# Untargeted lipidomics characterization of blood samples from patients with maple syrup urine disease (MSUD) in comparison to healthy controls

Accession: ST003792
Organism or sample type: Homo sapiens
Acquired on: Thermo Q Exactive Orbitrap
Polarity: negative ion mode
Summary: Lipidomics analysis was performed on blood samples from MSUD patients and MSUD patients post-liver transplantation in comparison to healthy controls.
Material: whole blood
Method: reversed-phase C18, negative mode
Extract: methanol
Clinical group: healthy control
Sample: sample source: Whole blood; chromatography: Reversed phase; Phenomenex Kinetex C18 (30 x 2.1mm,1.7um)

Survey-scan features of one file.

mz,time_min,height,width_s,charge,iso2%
296.162,0.44,1.7e4,32,-,-
168.066,0.44,1.6e4,44,-,-
218.093,0.44,1.5e4,35,-,-
181.123,0.44,1.4e4,3,-,-
317.161,0.44,1.4e4,5,-,-
154.106,0.44,1.3e4,3,-,-
198.088,0.44,1.2e4,9,-,-
369.174,0.45,2.6e5,6,1,-
348.998,0.45,3.1e4,10,-,-
176.980,0.45,3.0e4,11,-,-
672.318,0.45,2.6e4,5,-,-
312.226,0.45,1.4e4,4,-,-
252.088,0.45,1.4e4,2,-,-
467.152,0.45,1.4e4,3,-,-
159.893,0.46,1.6e4,39,-,-
205.098,0.46,1.6e4,35,-,-
138.018,0.46,1.1e4,11,-,-
351.218,0.46,2.1e5,10,1,-
354.062,0.46,4.2e4,21,-,-
293.176,0.46,3.0e4,5,-,-
269.088,0.46,1.8e4,7,-,-
255.222,0.46,9.1e3,3,-,-
309.207,0.47,6.0e4,8,-,-
548.264,0.47,3.8e4,13,-,-
222.088,0.47,1.4e4,34,-,-
919.231,0.47,1.3e4,2,-,-
401.078,0.49,2.4e4,4,-,-
132.867,0.49,2.0e4,14,-,-
200.093,0.49,1.0e4,6,-,-
165.055,0.49,8.0e4,6,-,-
399.221,0.49,6.5e4,5,1,-
215.032,0.49,4.4e4,13,-,-
279.056,0.49,3.2e4,4,-,-
289.085,0.49,2.9e4,4,-,-
385.104,0.49,2.2e4,4,-,-
451.307,0.49,2.1e4,7,-,-
263.082,0.49,1.9e4,3,-,-
407.281,0.49,1.6e4,3,-,-
217.030,0.49,1.5e4,6,-,-
333.208,0.49,1.5e4,14,-,-
355.249,0.49,1.2e4,4,-,-
134.864,0.49,1.2e4,10,-,-
630.307,0.50,7.0e4,7,1,-
193.123,0.50,2.1e4,6,-,-
319.008,0.50,1.8e4,19,-,-
216.124,0.51,4.2e4,52,-,-
149.047,0.51,3.7e4,6,-,-
347.135,0.51,3.2e4,5,-,-
171.077,0.51,2.5e4,41,-,-
148.039,0.51,1.6e4,36,-,-
297.207,0.51,1.4e4,10,-,-
175.112,0.51,1.4e4,3,-,-
711.143,0.51,1.3e4,2,-,-
281.053,0.51,1.3e4,4,-,-
251.115,0.51,1.2e4,6,-,-
237.136,0.51,1.2e4,8,-,-
158.071,0.51,1.1e4,7,-,-
341.056,0.51,9.8e3,2,-,-
652.347,0.51,9.7e3,3,-,-
673.187,0.52,1.8e5,5,1,8
199.108,0.52,1.9e4,37,-,-
202.108,0.52,1.8e4,41,-,-
165.074,0.52,1.2e4,5,-,-
167.070,0.52,9.7e3,4,-,-
156.077,0.52,9.5e3,6,-,-
225.161,0.53,1.4e4,38,-,-
353.234,0.53,8.8e4,15,1,-
507.224,0.53,1.4e4,3,-,-
643.278,0.53,1.3e4,4,-,-
195.138,0.53,1.2e4,8,-,-
169.122,0.54,8.7e4,6,1,-
362.970,0.54,2.5e4,6,-,-
717.315,0.54,2.4e4,6,1,-
379.249,0.54,1.4e4,16,-,-
670.302,0.54,1.3e4,4,-,-
164.895,0.54,1.2e4,33,-,-
318.980,0.55,4.7e4,7,-,-
135.044,0.55,4.4e4,136,-,-
239.129,0.55,1.5e4,11,-,-
549.267,0.55,1.1e4,4,-,-
327.193,0.55,9.0e3,5,-,-
202.026,0.56,1.5e5,116,-,-
241.072,0.56,5.4e4,9,2,-
327.135,0.56,4.6e4,7,-,-
546.284,0.56,3.1e4,4,-,-
158.126,0.56,2.5e4,10,-,-
483.152,0.56,2.5e4,9,1,-
530.310,0.56,1.7e4,3,-,-
428.238,0.56,1.0e4,6,-,-
161.935,0.56,8.6e3,3,-,-
395.190,0.56,2.6e4,6,-,-
253.099,0.56,1.2e4,2,-,-
201.017,0.56,1.0e4,11,-,-
145.076,0.56,1.0e4,6,-,-
232.120,0.56,9.8e3,4,-,-
231.143,0.56,9.6e3,4,-,-
414.295,0.56,8.8e3,2,-,-
313.239,0.57,4.2e4,11,-,-
240.135,0.57,1.5e4,33,-,-
211.097,0.57,9.3e3,11,-,-
198.124,0.58,9.3e3,4,-,-
207.088,0.58,8.7e3,2,-,-
209.108,0.59,3.3e4,10,-,-
201.021,0.59,1.6e4,9,-,-
193.069,0.59,3.3e4,7,-,-
335.223,0.59,3.1e4,8,-,-
391.286,0.60,7.2e4,5,1,-
286.203,0.60,3.5e4,6,-,-
226.181,0.61,2.0e4,7,-,-
318.229,0.61,1.7e4,6,-,-
610.337,0.62,4.0e4,16,-,-
611.252,0.62,1.5e4,5,-,-
167.118,0.62,9.6e3,4,-,-
243.160,0.62,7.9e3,3,-,-
498.290,0.63,6.9e4,5,-,-
182.082,0.63,2.3e4,51,-,-
239.140,0.63,2.1e4,34,-,-
158.081,0.63,1.9e4,47,-,-
508.268,0.63,1.5e4,15,-,-
156.894,0.63,1.4e4,43,-,-
449.150,0.63,1.2e4,5,-,-
267.135,0.63,1.1e4,6,-,-
233.141,0.63,1.0e4,4,-,-
301.218,0.63,9.3e3,9,-,-
215.165,0.63,9.1e3,4,-,-
208.097,0.63,3.3e4,8,-,-
724.185,0.63,2.2e4,13,-,-
157.035,0.63,1.8e4,103,-,-
226.144,0.63,1.1e4,7,-,-
220.996,0.63,9.3e3,6,-,-
140.034,0.63,8.8e3,4,-,-
225.149,0.63,8.4e3,4,-,-
210.113,0.63,8.0e3,6,-,-
159.077,0.63,7.5e3,4,-,-
664.163,0.64,1.2e4,8,-,-
215.129,0.64,9.3e3,8,-,-
241.156,0.65,1.1e4,10,-,-
450.314,0.66,2.9e4,5,-,-
204.026,0.66,1.5e4,95,-,-
224.028,0.66,1.1e4,11,-,-
611.340,0.66,1.6e4,12,-,-
160.061,0.66,1.4e4,46,-,-
397.206,0.66,1.4e4,9,-,-
530.310,0.66,1.2e4,3,-,-
217.119,0.66,8.0e3,5,-,-
231.135,0.67,2.7e4,42,-,-
191.101,0.67,1.2e4,14,-,-
328.237,0.67,1.1e4,15,-,-
186.113,0.68,1.6e4,40,-,-
182.118,0.68,1.2e4,72,-,-
393.227,0.68,1.1e4,6,-,-
184.108,0.68,1.0e4,14,-,-
255.124,0.68,8.8e3,5,-,-
255.222,0.68,8.5e3,4,-,-
167.070,0.69,1.0e4,9,-,-
158.892,0.69,9.5e3,5,-,-
183.138,0.69,9.0e3,2,-,-
163.050,0.70,8.9e3,17,-,-
297.047,0.70,8.9e3,3,-,-
524.089,0.70,1.1e4,5,-,-
133.013,0.72,1.3e4,21,-,-
329.249,0.72,1.1e4,13,-,-
188.129,0.72,9.4e3,7,-,-
143.045,0.72,1.6e5,44,-,-
137.071,0.72,1.0e5,45,-,-
197.093,0.72,9.3e4,44,1,-
181.097,0.72,7.1e4,44,-,-
165.066,0.72,6.7e4,43,-,-
212.104,0.72,6.0e4,43,-,-
169.097,0.72,5.7e4,42,-,-
162.066,0.72,5.4e4,22,-,-
179.082,0.72,4.4e4,42,-,-
177.077,0.72,2.7e4,36,-,-
223.145,0.72,2.6e4,40,-,-
162.892,0.72,2.3e4,44,-,-
146.081,0.72,2.3e4,41,-,-
235.120,0.72,2.3e4,27,-,-
195.077,0.72,1.7e4,43,-,-
156.102,0.72,1.5e4,38,-,-
172.062,0.72,1.4e4,20,-,-
223.120,0.72,1.3e4,20,-,-
158.071,0.72,1.3e4,23,-,-
216.114,0.72,1.2e4,30,-,-
215.103,0.72,1.2e4,5,-,-
214.108,0.72,1.1e4,24,-,-
253.156,0.72,1.1e4,3,-,-
187.108,0.72,9.3e3,12,-,-
150.066,0.73,1.7e5,46,1,-
164.082,0.73,1.5e5,45,-,-
149.071,0.73,1.1e5,49,-,-
190.098,0.73,9.5e4,44,-,-
167.082,0.73,8.1e4,44,-,-
230.140,0.73,7.6e4,55,1,-
139.087,0.73,4.7e4,47,-,-
192.114,0.73,4.6e4,42,-,-
206.093,0.73,4.4e4,40,-,-
182.093,0.73,4.4e4,39,-,-
250.120,0.73,4.3e4,37,-,-
157.097,0.73,3.9e4,42,-,-
183.077,0.73,3.5e4,45,-,-
